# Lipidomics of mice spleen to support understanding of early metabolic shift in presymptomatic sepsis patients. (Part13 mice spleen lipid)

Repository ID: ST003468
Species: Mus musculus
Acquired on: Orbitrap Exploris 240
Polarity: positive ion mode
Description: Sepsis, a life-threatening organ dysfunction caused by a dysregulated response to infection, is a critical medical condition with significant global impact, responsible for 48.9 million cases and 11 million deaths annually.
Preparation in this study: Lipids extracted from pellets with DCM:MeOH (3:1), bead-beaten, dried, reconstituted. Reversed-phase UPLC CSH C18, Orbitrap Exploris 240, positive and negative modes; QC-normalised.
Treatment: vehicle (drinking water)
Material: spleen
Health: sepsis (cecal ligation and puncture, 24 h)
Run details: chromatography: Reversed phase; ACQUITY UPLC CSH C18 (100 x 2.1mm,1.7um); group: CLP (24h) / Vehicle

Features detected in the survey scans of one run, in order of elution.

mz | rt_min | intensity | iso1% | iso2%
1222.848 | 9.33 | 3.3e5 | 97 | -
1194.818 | 9.34 | 1.2e6 | 90 | 38
1215.746 | 9.35 | 7.9e5 | 73 | 38
822.202 | 9.36 | 3.5e5 | - | -
864.640 | 9.36 | 2.8e5 | - | -
862.633 | 9.37 | 1.0e6 | - | -
760.238 | 9.38 | 1.9e6 | 68 | -
776.560 | 9.38 | 1.8e6 | 53 | -
371.241 | 9.38 | 4.3e5 | - | -
801.547 | 9.40 | 2.8e5 | - | -
726.543 | 9.42 | 2.4e6 | 47 | 15
706.574 | 9.42 | 1.5e6 | 41 | -
762.237 | 9.42 | 1.0e6 | 51 | -
700.528 | 9.43 | 3.4e6 | 45 | 12
760.467 | 9.43 | 9.8e5 | 48 | -
850.556 | 9.43 | 8.4e5 | - | -
780.062 | 9.43 | 7.1e5 | - | -
891.285 | 9.43 | 2.9e5 | - | -
977.516 | 9.43 | 2.9e5 | - | -
834.219 | 9.44 | 2.2e6 | 84 | 67
844.537 | 9.44 | 1.3e6 | 41 | -
916.548 | 9.44 | 7.9e5 | - | -
944.540 | 9.44 | 5.8e5 | 45 | -
813.551 | 9.44 | 3.7e5 | 40 | -
1132.201 | 9.44 | 3.5e5 | - | -
987.547 | 9.44 | 3.3e5 | 47 | -
840.528 | 9.45 | 3.4e5 | - | -
890.281 | 9.45 | 2.7e5 | - | -
798.541 | 9.46 | 3.7e6 | 48 | 25
757.621 | 9.46 | 1.3e6 | 44 | -
783.067 | 9.46 | 6.5e5 | - | -
851.557 | 9.46 | 5.0e5 | - | -
838.220 | 9.46 | 4.6e5 | - | -
1163.232 | 9.46 | 4.2e5 | - | -
1185.855 | 9.46 | 3.9e5 | 113 | -
847.544 | 9.46 | 3.0e5 | - | -
880.533 | 9.46 | 2.9e5 | 63 | -
440.358 | 9.46 | 2.7e5 | - | -
464.748 | 9.46 | 2.7e5 | - | -
918.548 | 9.46 | 2.6e5 | - | -
1104.171 | 9.47 | 2.4e6 | 94 | 98
1108.168 | 9.47 | 1.1e6 | - | -
779.560 | 9.47 | 7.5e5 | - | -
1160.233 | 9.47 | 6.8e5 | - | -
819.636 | 9.47 | 4.8e5 | - | -
867.543 | 9.47 | 4.6e5 | 51 | -
984.239 | 9.47 | 3.7e5 | - | -
445.120 | 9.47 | 3.7e5 | - | -
1152.366 | 9.47 | 3.4e5 | - | -
861.522 | 9.47 | 2.8e5 | - | -
1075.291 | 9.47 | 2.8e5 | - | -
913.528 | 9.47 | 2.7e5 | - | -
399.770 | 9.48 | 6.7e5 | 59 | -
985.238 | 9.48 | 4.7e5 | 92 | 48
760.676 | 9.49 | 2.3e6 | - | -
760.657 | 9.49 | 2.1e6 | - | -
980.516 | 9.49 | 3.4e5 | - | -
760.702 | 9.50 | 7.9e5 | - | -
1161.235 | 9.50 | 7.9e5 | - | -
912.528 | 9.50 | 5.7e5 | - | -
818.640 | 9.50 | 5.0e5 | - | -
919.558 | 9.50 | 4.7e5 | 69 | -
771.573 | 9.50 | 4.5e5 | 151 | -
874.343 | 9.51 | 2.0e6 | 85 | 71
864.266 | 9.51 | 1.4e6 | 66 | 62
985.310 | 9.51 | 1.3e6 | - | -
968.295 | 9.51 | 9.6e5 | - | -
833.673 | 9.51 | 7.4e5 | 55 | -
839.212 | 9.51 | 7.2e5 | 78 | 67
859.306 | 9.51 | 6.0e5 | - | -
798.599 | 9.51 | 6.0e5 | 35 | -
863.326 | 9.51 | 5.7e5 | 40 | -
845.291 | 9.51 | 5.3e5 | - | -
1074.287 | 9.51 | 4.2e5 | - | -
690.264 | 9.51 | 3.2e5 | - | -
891.211 | 9.52 | 1.8e6 | - | -
892.214 | 9.52 | 1.7e6 | 83 | -
819.178 | 9.52 | 1.1e6 | 73 | -
819.199 | 9.52 | 9.1e5 | - | -
299.062 | 9.52 | 9.1e5 | - | -
355.070 | 9.52 | 6.9e5 | 30 | -
933.203 | 9.52 | 5.6e5 | 61 | -
909.232 | 9.52 | 5.2e5 | 82 | -
1109.168 | 9.52 | 4.9e5 | - | -
832.294 | 9.52 | 3.6e5 | - | -
282.905 | 9.52 | 3.4e5 | - | -
860.330 | 9.53 | 1.6e6 | 76 | 61
741.194 | 9.53 | 1.5e6 | - | -
801.161 | 9.53 | 1.5e6 | 66 | 58
900.183 | 9.53 | 9.3e5 | - | -
730.539 | 9.53 | 5.1e5 | 71 | -
971.297 | 9.53 | 4.7e5 | 59 | -
300.145 | 9.53 | 4.7e5 | - | -
503.107 | 9.53 | 3.3e5 | - | -
821.379 | 9.53 | 3.1e5 | - | -
908.241 | 9.53 | 3.0e5 | - | -
204.573 | 9.53 | 2.8e5 | - | -
983.312 | 9.55 | 2.4e6 | - | -
742.196 | 9.55 | 1.3e6 | 67 | -
969.299 | 9.55 | 9.2e5 | - | -
877.341 | 9.55 | 7.5e5 | 45 | 24
947.181 | 9.55 | 6.6e5 | 86 | 88
359.028 | 9.55 | 5.2e5 | - | -
803.256 | 9.55 | 3.1e5 | - | -
955.283 | 9.56 | 2.4e6 | 81 | -
954.282 | 9.56 | 2.4e6 | - | -
614.180 | 9.56 | 1.6e6 | - | -
783.638 | 9.56 | 1.3e6 | 50 | 16
958.278 | 9.56 | 7.7e5 | - | -
986.309 | 9.56 | 6.9e5 | 52 | -
853.251 | 9.56 | 3.6e5 | - | -
512.416 | 9.56 | 3.5e5 | - | -
268.978 | 9.56 | 3.4e5 | - | -
911.221 | 9.57 | 3.9e5 | - | -
762.548 | 9.58 | 7.1e5 | 51 | -
982.311 | 9.59 | 2.6e6 | - | -
924.216 | 9.59 | 2.2e6 | - | -
984.311 | 9.59 | 1.9e6 | - | -
957.280 | 9.59 | 1.1e6 | - | -
970.295 | 9.59 | 7.3e5 | - | -
931.198 | 9.59 | 6.4e5 | 86 | -
615.181 | 9.59 | 5.4e5 | - | -
922.218 | 9.60 | 2.7e6 | - | -
1044.203 | 9.60 | 1.7e6 | 87 | -
1049.199 | 9.60 | 2.8e5 | - | -
1029.301 | 9.60 | 2.8e5 | 74 | -
752.559 | 9.61 | 3.1e6 | 51 | 14
1000.268 | 9.61 | 1.5e6 | 98 | 93
1103.266 | 9.61 | 3.4e5 | - | -
937.306 | 9.62 | 6.0e5 | 76 | 45
1100.267 | 9.62 | 5.1e5 | 97 | 94
1057.330 | 9.62 | 4.5e5 | 80 | 61
1056.330 | 9.62 | 4.1e5 | - | -
1047.202 | 9.63 | 8.4e5 | - | -
1029.172 | 9.63 | 6.5e5 | 102 | 55
1028.173 | 9.63 | 6.3e5 | - | -
936.305 | 9.63 | 5.6e5 | - | -
776.559 | 9.64 | 1.9e6 | 51 | -
862.633 | 9.66 | 1.2e6 | 51 | -
596.573 | 9.66 | 6.3e5 | - | -
576.475 | 9.69 | 2.8e6 | 34 | 12
1098.013 | 9.69 | 2.3e6 | 73 | 28
732.590 | 9.69 | 1.2e6 | 47 | -
597.569 | 9.69 | 3.1e5 | - | -
791.564 | 9.70 | 2.1e6 | - | -
597.596 | 9.70 | 6.3e5 | 59 | -
582.556 | 9.70 | 3.8e5 | - | -
1076.029 | 9.70 | 3.7e5 | 99 | -
228.105 | 9.71 | 2.7e5 | - | -
814.535 | 9.73 | 1.5e6 | - | -
1160.232 | 9.73 | 1.0e6 | 95 | 94
770.560 | 9.73 | 7.3e5 | 25 | -
1370.095 | 9.73 | 7.3e5 | 100 | 53
835.593 | 9.73 | 4.9e5 | - | -
772.613 | 9.73 | 3.4e5 | - | -
468.389 | 9.73 | 2.7e5 | - | -
648.463 | 9.74 | 3.0e5 | - | -
884.692 | 9.75 | 3.0e5 | - | -
732.550 | 9.75 | 2.9e5 | - | -
432.280 | 9.75 | 2.7e5 | - | -
770.606 | 9.76 | 2.9e6 | 51 | -
778.575 | 9.76 | 9.5e5 | 50 | -
895.558 | 9.76 | 4.9e5 | - | -
821.589 | 9.76 | 4.9e5 | 78 | -
829.575 | 9.76 | 3.9e5 | 128 | -
848.557 | 9.77 | 3.4e6 | 57 | 23
1104.171 | 9.77 | 3.3e6 | 96 | -
720.549 | 9.77 | 8.8e5 | 47 | -
815.537 | 9.77 | 8.2e5 | 27 | -
647.457 | 9.77 | 6.5e5 | - | -
1132.203 | 9.77 | 5.4e5 | 99 | 92
424.778 | 9.77 | 5.3e5 | 76 | -
869.653 | 9.77 | 4.6e5 | - | -
1148.215 | 9.77 | 3.4e5 | - | -
820.549 | 9.77 | 3.2e5 | 100 | -
981.335 | 9.77 | 2.7e5 | - | -
907.244 | 9.77 | 2.7e5 | - | -
865.641 | 9.78 | 6.2e5 | 36 | -
966.562 | 9.78 | 4.1e5 | - | -
202.653 | 9.78 | 3.9e5 | - | -
969.572 | 9.78 | 3.8e5 | - | -
1135.197 | 9.78 | 3.2e5 | - | -
1146.215 | 9.78 | 3.2e5 | - | -
1165.229 | 9.78 | 3.1e5 | - | -
824.556 | 9.80 | 9.9e5 | 40 | -
203.086 | 9.80 | 8.2e5 | - | -
900.571 | 9.80 | 6.2e5 | 54 | -
830.503 | 9.80 | 6.1e5 | 42 | -
833.086 | 9.80 | 5.9e5 | - | -
203.081 | 9.80 | 5.0e5 | - | -
994.558 | 9.80 | 4.5e5 | - | -
868.653 | 9.80 | 4.0e5 | - | -
917.558 | 9.80 | 3.7e5 | - | -
836.514 | 9.80 | 3.4e5 | - | -
962.539 | 9.80 | 2.7e5 | - | -
808.584 | 9.81 | 3.2e6 | 65 | -
795.568 | 9.81 | 1.3e6 | - | -
894.555 | 9.81 | 8.0e5 | - | -
757.622 | 9.81 | 3.6e5 | - | -
789.610 | 9.82 | 2.1e6 | 20 | -
